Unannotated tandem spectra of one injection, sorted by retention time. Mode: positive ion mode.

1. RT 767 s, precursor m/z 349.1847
349.182   100;
264.266   7;
271.230   7;
313.910   7;
188.153   6;
311.233   6;
347.292   6;
309.220   6;
347.333   5;
319.136   5;
211.173   5;
335.175   5;
347.170   4;
333.149   4;
307.246   4;
184.074   3

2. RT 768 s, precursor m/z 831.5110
831.508   100;
184.072   48;
603.299   22;
146.986   19;
553.452   17;
631.338   14;
522.598   14;
650.589   14;
829.703   14;
827.690   14;
200.949   13;
226.955   11;
185.076   11;
809.989   11;
595.370   10;
455.186   10;
691.674   10;
430.925   10;
652.596   10;
544.868   9;
774.543   9;
497.305   9;
576.255   9;
441.232   9;
604.299   9;
772.544   9;
241.152   9;
158.966   9

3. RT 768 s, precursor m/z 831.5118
831.509   100;
184.073   83;
603.299   25;
652.594   21;
146.981   15;
651.592   13;
670.455   13;
659.370   12;
669.460   12;
468.156   11;
158.963   10;
346.899   10;
631.329   10;
150.131   10;
385.227   10;
202.997   9;
575.257   9;
642.886   9;
243.936   9;
300.178   9;
356.856   9;
455.140   9;
226.947   9;
822.664   9;
418.982   9;
694.910   9;
604.305   8;
183.175   8

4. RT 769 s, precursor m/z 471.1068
471.105   100;
200.952   32;
469.513   14;
172.117   11;
128.145   11;
291.157   11;
336.939   11;
135.013   11;
151.147   11;
173.117   11;
150.126   11;
265.965   10;
355.226   10;
469.440   10;
217.011   10;
247.073   10;
452.409   10;
468.289   10;
468.569   10;
468.354   9;
469.272   9;
288.026   9;
453.337   9;
227.971   8;
334.808   8;
379.258   8;
403.253   8;
336.919   8

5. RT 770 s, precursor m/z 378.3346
378.335   100;
184.075   4;
327.989   4;
172.117   3;
226.950   3;
279.213   3;
319.051   3;
376.137   3;
107.966   3;
315.792   3;
338.975   3;
151.147   3;
264.270   3;
281.115   2;
268.826   2;
157.099   2;
339.221   2;
376.255   2;
309.203   2;
318.958   2;
371.331   2;
208.834   2;
353.162   2;
372.268   2;
133.059   2;
163.074   2;
157.009   2;
247.113   2

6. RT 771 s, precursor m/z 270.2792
270.278   100;
155.090   11;
189.165   10;
257.121   10;
187.139   9;
159.119   9;
163.156   9;
185.136   9;
149.131   8;
135.010   8;
215.183   8;
110.100   7;
200.022   7;
130.949   7;
175.143   6;
131.083   6;
268.258   6;
177.000   5;
119.087   5;
254.222   4

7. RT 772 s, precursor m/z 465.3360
465.333   100;
463.336   16;
456.818   12;
243.283   12;
172.114   11;
395.826   11;
270.981   11;
447.322   11;
260.120   11;
183.102   11;
227.953   10;
261.112   10;
265.180   10;
462.409   10;
347.225   9;
305.950   9;
463.296   9;
380.352   9;
261.035   8;
331.027   8;
260.907   8;
241.236   8;
334.192   8;
90.980   8;
421.299   8;
274.125   7;
184.889   7;
425.287   6

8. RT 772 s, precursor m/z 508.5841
508.579   100;
506.118   19;
256.298   16;
500.920   14;
362.938   14;
465.289   13;
506.207   13;
378.332   12;
313.032   11;
232.989   11;
306.897   11;
382.330   11;
462.292   11;
443.295   10;
465.322   10;
200.963   10;
327.236   10;
387.194   9;
465.224   9;
439.135   9;
506.463   9;
242.849   9;
379.341   9;
441.294   9;
270.309   9;
469.142   9;
465.352   8;
493.566   8

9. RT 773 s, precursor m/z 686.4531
686.449   100;
683.936   10;
385.958   9;
200.958   9;
135.004   8;
382.338   8;
196.112   8;
412.853   7;
347.248   7;
378.334   7;
442.851   7;
477.346   7;
150.143   7;
556.839   7;
617.530   7;
683.462   7;
681.143   6;
360.032   6;
620.894   6;
201.951   6;
218.933   6;
227.130   6;
318.077   6;
547.808   6;
625.634   6;
366.248   6;
547.328   6;
158.971   6

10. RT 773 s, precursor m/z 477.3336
477.334   100;
475.319   53;
475.114   17;
437.300   16;
300.157   12;
122.088   12;
173.077   12;
116.052   11;
312.160   11;
97.099   11;
172.114   11;
163.115   11;
434.302   10;
149.053   10;
411.871   10;
217.108   10;
228.271   10;
118.051   10;
270.987   10;
409.161   10;
474.385   10;
370.415   10;
475.403   10;
226.956   9;
304.923   9;
340.865   9;
397.332   9;
369.829   9

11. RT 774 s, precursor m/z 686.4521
686.453   100;
135.002   16;
476.829   13;
589.552   13;
556.877   12;
279.200   12;
280.898   12;
389.174   12;
683.343   12;
548.824   11;
651.442   11;
430.413   11;
619.530   11;
683.616   11;
684.477   10;
349.890   10;
489.890   10;
684.514   10;
654.432   9;
646.413   9;
681.954   9;
200.949   9;
479.240   8;
683.488   8;
552.738   8;
617.514   8

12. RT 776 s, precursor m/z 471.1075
431.168   100;
471.108   63;
172.115   42;
116.054   31;
227.080   30;
432.164   21;
433.166   15;
336.933   12;
197.132   10;
151.076   9;
200.953   9;
450.955   9;
469.463   9;
174.130   9;
270.976   9;
467.360   9;
320.011   8;
395.166   8;
226.958   8;
338.309   8;
265.958   7;
116.108   7;
434.183   7;
167.995   7;
245.089   7;
337.943   7;
431.284   7;
467.459   7

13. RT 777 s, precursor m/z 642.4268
640.594   100;
200.203   92;
639.953   90;
431.171   87;
236.061   85;
301.201   76;
308.185   70;
621.599   65;
469.289   62;
214.127   58;
264.270   57;
614.750   57;
226.956   56;
404.363   56;
380.858   55;
598.515   55;
297.172   52;
382.861   52;
453.309   52;
218.929   51;
639.394   51;
421.951   50;
310.910   48;
594.578   48;
435.280   47;
158.967   45;
173.070   45;
368.916   45

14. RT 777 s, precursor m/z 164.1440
164.146   100;
135.106   59;
134.099   38;
120.082   20;
149.122   14;
148.114   10;
108.085   6;
136.111   6;
121.094   6;
162.132   6;
129.071   6;
146.101   6;
150.125   5;
106.068   5;
121.028   5;
132.079   5;
106.085   4;
133.879   4;
107.937   3

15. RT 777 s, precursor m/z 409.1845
172.119   100;
204.091   32;
116.055   27;
173.123   11;
264.273   5;
184.077   5;
174.114   4;
369.281   4;
206.087   4;
118.067   3;
175.114   3;
132.991   3;
270.980   3;
205.093   2;
169.106   2;
190.126   2;
162.043   2;
185.080   2

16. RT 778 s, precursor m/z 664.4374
661.445   100;
662.760   80;
662.543   76;
366.379   69;
660.603   68;
255.936   64;
660.654   62;
242.861   59;
302.060   59;
405.372   59;
597.328   59;
652.545   58;
499.926   55;
623.043   55;
280.908   54;
397.290   54;
662.471   54;
319.916   53;
336.935   52;
173.086   51;
150.135   48;
394.890   48;
310.313   47;
362.935   47;
531.893   47;
200.952   46;
430.869   46;
445.420   46

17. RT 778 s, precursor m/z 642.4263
642.431   100;
200.204   19;
173.076   9;
226.949   7;
150.129   7;
639.435   7;
218.218   6;
590.401   6;
598.498   6;
217.104   6;
340.374   6;
516.277   6;
631.961   6;
298.189   6;
562.257   6;
572.444   6;
335.251   6;
272.149   5;
302.808   5;
611.398   5;
408.145   5;
431.171   5;
640.399   5;
341.212   5;
605.497   5;
639.619   5;
385.303   5;
283.245   5

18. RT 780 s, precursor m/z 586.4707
284.294   100;
586.468   77;
285.293   25;
246.051   10;
313.237   10;
584.501   9;
174.946   9;
394.873   9;
336.763   9;
581.208   9;
216.918   8;
333.120   8;
583.518   8;
584.403   8;
174.128   8;
470.450   8;
525.287   8;
351.157   8;
523.417   8;
185.100   8;
240.273   8;
361.272   7;
289.002   7;
578.830   7;
541.307   7;
188.099   7;
312.016   7;
517.333   7

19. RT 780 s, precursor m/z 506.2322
506.228   100;
504.433   71;
185.163   41;
465.321   39;
256.298   38;
458.147   37;
500.431   37;
242.282   37;
116.053   36;
264.277   36;
439.353   36;
173.121   34;
172.988   34;
503.534   34;
167.993   33;
318.003   33;
135.004   32;
308.325   31;
172.120   31;
158.966   30;
444.373   30;
473.208   30;
321.862   29;
447.340   29;
503.450   29;
196.106   28;
302.147   28;
487.269   28

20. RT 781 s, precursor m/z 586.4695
284.294   100;
586.466   82;
285.296   20;
426.384   10;
380.949   9;
448.936   6;
173.074   6;
511.483   6;
537.525   6;
502.235   6;
174.126   5;
293.137   5;
499.353   5;
116.055   5;
286.301   5;
102.095   5;
113.113   5;
197.100   5;
190.921   5;
403.082   5;
332.920   5;
469.819   5;
145.097   5;
568.442   5;
584.377   4;
421.806   4;
384.848   4;
547.333   4

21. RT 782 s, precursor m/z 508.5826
508.581   100;
471.101   29;
172.115   17;
284.328   15;
176.159   8;
116.053   8;
155.103   8;
506.225   8;
173.124   8;
505.416   8;
505.331   8;
370.921   7;
226.103   7;
243.286   7;
465.361   7;
239.964   7;
271.335   7;
301.220   6;
452.189   6;
506.474   6;
256.298   6;
270.277   6;
443.291   6;
150.122   6;
318.227   6;
493.535   6;
433.312   6;
134.999   6

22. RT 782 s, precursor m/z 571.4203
571.418   100;
257.261   14;
206.104   13;
256.261   13;
286.288   13;
348.293   11;
569.398   11;
530.429   8;
185.125   8;
260.069   7;
300.995   7;
435.037   7;
105.070   7;
172.109   7;
284.301   7;
515.375   7;
311.008   7;
449.367   7;
512.942   7;
431.789   6;
136.116   6;
236.058   6;
281.182   6;
391.211   6;
503.087   6;
493.345   6;
524.487   6;
357.217   6

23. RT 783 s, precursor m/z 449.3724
449.369   100;
447.328   23;
447.346   14;
168.996   12;
244.076   12;
232.027   11;
431.392   10;
313.184   10;
261.119   10;
361.227   10;
291.222   9;
341.244   9;
446.334   9;
447.234   9;
377.276   9;
183.115   9;
185.127   9;
434.415   9;
204.175   8;
217.085   8;
167.990   8;
272.197   8;
310.308   8;
363.139   8;
378.263   7;
407.332   7;
363.287   7;
407.300   7

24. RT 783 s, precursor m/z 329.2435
329.241   100;
327.228   21;
312.297   14;
165.160   13;
303.292   13;
304.301   12;
286.282   12;
286.310   12;
143.109   12;
185.195   12;
316.160   11;
157.107   11;
285.277   10;
287.278   10;
110.096   9;
261.071   9;
327.370   9;
224.209   9;
175.151   8;
266.254   8;
289.245   8;
121.098   8;
252.967   7;
289.137   7;
158.958   7;
261.122   7;
327.092   5

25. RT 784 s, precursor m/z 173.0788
173.078   100;
134.046   7;
160.099   5;
134.090   5;
149.119   5

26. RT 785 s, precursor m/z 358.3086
358.306   100;
323.850   16;
338.342   15;
158.961   13;
356.255   13;
184.075   13;
290.906   12;
342.200   12;
266.287   11;
287.049   11;
315.290   11;
285.285   11;
268.268   10;
355.159   10;
356.131   10;
291.069   9;
341.299   8;
356.327   8;
195.015   7;
333.672   7;
333.712   5

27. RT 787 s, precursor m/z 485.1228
485.118   100;
116.054   24;
483.366   19;
172.112   16;
150.131   14;
186.127   10;
158.968   8;
348.845   7;
257.306   7;
482.806   6;
409.178   6;
445.298   6;
350.322   6;
128.149   6;
270.228   6;
310.829   6;
483.302   6;
447.371   6;
293.117   6;
257.993   5;
331.140   5;
228.229   5;
464.812   5;
148.978   5;
355.260   5;
302.229   5;
447.328   5;
221.088   5

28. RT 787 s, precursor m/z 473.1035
471.102   100;
172.114   92;
473.103   89;
471.246   87;
200.953   25;
116.048   23;
336.924   19;
471.328   18;
270.971   16;
202.082   16;
128.142   14;
136.111   13;
372.952   11;
226.950   11;
429.328   11;
471.477   11;
382.272   10;
135.002   10;
224.105   10;
389.332   10;
118.047   10;
137.131   10;
147.115   10;
269.950   10;
337.285   10;
471.041   9;
286.160   9;
193.000   9

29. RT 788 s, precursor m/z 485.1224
485.118   100;
483.362   57;
131.068   42;
186.131   36;
414.882   26;
286.035   25;
116.054   25;
282.181   25;
443.340   24;
174.110   24;
318.884   23;
482.395   23;
448.325   22;
374.914   22;
447.335   22;
359.195   21;
150.119   20;
172.116   20;
482.473   20;
293.219   20;
442.340   19;
477.321   19;
328.195   18;
352.901   18;
416.298   18;
445.279   18;
483.221   18;
441.335   18

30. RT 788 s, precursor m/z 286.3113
286.311   100;
284.299   17;
158.966   13;
154.068   11;
269.224   10;
216.921   10;
184.889   9;
239.148   9;
284.331   9;
217.099   8;
213.138   8;
271.240   7;
215.177   7;
268.301   7;
219.113   5

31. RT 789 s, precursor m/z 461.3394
461.337   100;
459.323   25;
200.953   22;
105.074   16;
337.340   13;
134.999   13;
178.055   12;
216.924   12;
459.459   12;
149.019   12;
218.921   12;
309.175   12;
190.036   11;
238.905   11;
394.264   11;
237.167   11;
254.955   11;
336.949   11;
138.102   11;
458.487   11;
422.301   10;
458.538   10;
122.090   10;
226.944   10;
294.232   10;
429.286   10;
352.288   10;
447.331   10

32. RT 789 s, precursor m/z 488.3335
488.332   100;
226.947   11;
486.509   8;
150.124   5;
486.369   5;
270.971   5;
122.079   5;
257.226   5;
445.254   5;
216.922   4;
243.939   4;
422.047   4;
174.112   4;
439.331   4;
240.886   4;
481.486   4;
485.385   4;
229.195   4;
135.004   4;
397.261   4;
445.353   3;
447.323   3;
421.900   3;
449.327   3;
486.100   3;
486.236   3;
200.960   3;
206.096   3

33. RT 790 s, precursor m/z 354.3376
354.334   100;
184.069   12;
331.305   10;
352.357   10;
286.985   9;
264.269   9;
313.286   8;
332.313   8;
158.962   6;
166.162   6;
226.950   6;
129.065   6;
136.112   6;
185.076   6;
335.328   6;
135.002   6;
313.152   6;
338.334   6;
352.220   6;
217.927   6;
294.266   5;
97.045   5;
107.966   5;
295.270   4;
349.313   4;
299.134   4;
315.258   4;
351.339   4

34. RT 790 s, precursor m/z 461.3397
461.339   100;
459.324   22;
284.213   14;
459.486   13;
393.197   12;
190.926   12;
200.954   11;
359.175   10;
444.385   10;
265.955   9;
196.137   8;
459.233   8;
163.148   8;
326.901   8;
459.418   8;
212.209   8;
258.911   8;
421.295   7;
459.386   7;
174.951   7;
317.322   7;
328.887   7;
432.181   7;
222.042   7;
417.322   7;
414.302   6;
418.990   6;
184.881   6

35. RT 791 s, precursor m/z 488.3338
488.331   100;
352.891   19;
486.379   17;
172.115   14;
466.379   12;
486.416   12;
312.290   11;
485.219   11;
200.949   11;
354.855   11;
443.819   11;
447.342   10;
182.889   10;
336.923   10;
445.309   10;
449.373   10;
303.244   10;
355.043   10;
449.270   10;
121.085   10;
289.120   10;
409.327   10;
216.927   10;
362.927   10;
449.324   10;
246.123   9;
164.009   9;
226.949   9

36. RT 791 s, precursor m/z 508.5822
508.581   100;
506.470   13;
306.899   9;
175.070   7;
218.198   6;
165.977   6;
170.110   6;
505.326   6;
252.878   5;
493.381   5;
375.933   5;
461.381   5;
493.545   5;
197.128   5;
372.979   5;
424.988   5;
226.950   5;
272.034   5;
282.311   5;
353.915   5;
505.514   5;
506.365   5;
276.146   5;
315.004   5;
466.328   5;
467.162   5;
506.289   5;
373.198   4

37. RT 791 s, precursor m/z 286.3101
286.309   100;
284.294   37;
247.173   8;
217.119   8;
284.338   8;
216.918   8;
177.058   7;
111.118   7;
133.101   7;
150.935   6;
220.136   6;
269.156   5;
284.715   4;
239.145   3

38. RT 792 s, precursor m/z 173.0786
173.078   100;
144.080   11;
143.074   11;
158.096   10;
135.101   4

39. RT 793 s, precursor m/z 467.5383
467.539   100;
465.329   35;
360.199   27;
361.202   18;
172.116   18;
465.432   16;
265.962   14;
465.246   13;
242.277   13;
128.152   12;
260.946   12;
116.056   12;
135.000   12;
195.177   12;
329.233   11;
359.200   11;
195.099   11;
162.907   11;
301.203   11;
301.179   10;
125.061   10;
177.159   10;
301.017   9;
429.258   9;
443.338   9;
158.963   9;
465.847   9

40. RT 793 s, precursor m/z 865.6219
865.622   100;
150.127   11;
685.429   9;
362.926   6;
862.836   6;
804.799   6;
367.301   6;
127.110   6;
146.976   6;
359.200   6;
107.964   6;
164.146   6;
485.886   5;
495.550   5;
264.928   5;
158.964   5;
794.820   5;
376.937   5;
255.945   5;
286.305   5;
526.271   5;
548.857   5;
271.965   5;
204.173   5;
303.230   5;
212.912   5;
410.488   5;
668.088   5

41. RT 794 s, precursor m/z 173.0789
173.078   100;
135.094   10;
171.056   10;
159.086   8

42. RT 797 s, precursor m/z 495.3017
495.299   100;
310.311   65;
328.321   42;
226.954   29;
158.966   16;
242.281   15;
453.396   12;
270.312   12;
311.306   10;
493.374   9;
492.460   8;
360.318   8;
419.268   8;
271.326   7;
394.976   7;
158.151   7;
493.458   7;
172.117   7;
455.293   6;
492.375   6;
123.119   6;
457.306   6;
493.278   6;
217.108   6;
454.418   6;
478.478   6;
454.189   6;
311.289   5

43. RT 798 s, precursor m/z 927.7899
475.387   100;
476.389   38;
477.396   16;
261.130   8;
471.246   6;
479.347   4;
472.250   3;
362.928   3;
262.133   3;
217.102   2;
473.251   2

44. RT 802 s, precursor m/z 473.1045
471.105   100;
473.105   68;
471.252   48;
172.114   46;
116.052   19;
200.953   15;
286.029   14;
471.196   13;
118.050   11;
396.171   10;
272.953   10;
140.142   10;
231.170   10;
336.924   10;
282.281   9;
173.114   8;
270.977   8;
219.007   8;
288.030   8;
172.141   8;
428.280   8;
210.067   8;
434.327   8;
470.350   7;
134.064   7;
167.996   7;
242.979   7;
120.079   7

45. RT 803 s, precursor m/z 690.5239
687.441   100;
688.442   47;
690.517   31;
686.439   21;
150.127   17;
158.961   16;
688.562   12;
488.885   12;
541.662   10;
420.911   10;
410.862   10;
516.780   9;
687.378   9;
279.316   8;
134.999   8;
200.950   8;
284.908   8;
686.576   8;
217.093   8;
406.184   8;
449.957   8;
466.529   8;
258.169   8;
407.292   8;
467.110   8;
687.696   8;
265.962   7;
354.896   7

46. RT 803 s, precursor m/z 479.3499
479.348   100;
477.332   71;
477.402   54;
226.950   27;
477.445   24;
476.325   19;
476.386   18;
256.271   16;
217.108   15;
184.886   14;
439.135   14;
449.316   14;
394.339   14;
312.325   13;
284.294   13;
436.100   13;
342.874   13;
459.361   12;
449.193   12;
300.181   12;
419.239   12;
439.240   12;
399.772   12;
437.119   12;
442.206   12;
270.244   11;
410.241   11;
313.050   11

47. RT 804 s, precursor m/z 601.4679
601.465   100;
599.474   5;
150.130   4;
598.543   3;
158.967   3;
563.430   2;
598.458   2;
135.104   2;
156.141   2;
196.120   2;
178.119   2;
274.270   2;
194.013   2;
229.202   2;
335.125   2;
284.315   2;
199.139   2;
408.197   2;
435.220   2;
580.364   2;
172.112   2;
599.540   2;
167.996   1;
216.927   1;
298.305   1;
365.244   1;
200.963   1;
282.285   1

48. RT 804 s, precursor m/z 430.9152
226.951   100;
158.965   26;
429.375   17;
225.033   13;
266.083   13;
304.966   13;
388.791   12;
389.925   12;
161.129   12;
407.783   12;
338.321   11;
264.089   11;
310.314   11;
222.111   10;
320.874   10;
393.001   10;
393.320   10;
172.112   10;
208.162   10;
428.326   10;
429.326   10;
167.991   9;
389.273   8;
236.150   8;
428.211   8;
428.292   8;
199.108   8;
362.943   8

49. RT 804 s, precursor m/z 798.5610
136.112   100;
184.069   12;
137.117   11;
139.112   6;
484.383   5;
360.184   5;
397.103   5;
592.798   5;
261.924   5;
794.607   5;
134.095   4;
135.104   4;
564.995   4;
594.866   4;
239.225   4;
158.969   4;
449.346   4;
796.595   4;
464.816   4;
487.106   4;
795.649   4;
739.501   4;
150.129   4;
324.890   4;
406.955   4;
726.735   4;
166.070   4;
521.411   4

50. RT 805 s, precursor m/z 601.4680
601.465   100;
150.126   6;
599.480   5;
510.368   3;
598.381   3;
459.332   3;
559.479   3;
463.361   3;
522.944   3;
226.949   2;
416.928   2;
595.453   2;
530.292   2;
216.927   2;
396.877   2;
410.903   2;
558.250   2;
71.998   2;
261.139   2;
336.916   2;
393.984   2;
599.415   2;
407.285   2;
554.528   2;
560.430   2;
561.981   2;
598.624   2;
398.373   2

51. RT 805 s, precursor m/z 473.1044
473.101   100;
471.105   92;
172.114   53;
200.952   25;
173.118   19;
174.111   16;
270.983   16;
116.054   15;
128.141   13;
471.244   12;
134.999   10;
470.392   9;
428.331   9;
150.127   9;
457.381   9;
149.138   9;
471.333   9;
439.103   8;
132.984   8;
142.081   8;
270.231   8;
158.961   8;
268.021   8;
405.167   8;
268.957   8;
403.282   8;
422.236   8;
258.124   7

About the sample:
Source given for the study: mixed oral bacterial isolates
Instrument: maXis
Material: biofilm extract
Study: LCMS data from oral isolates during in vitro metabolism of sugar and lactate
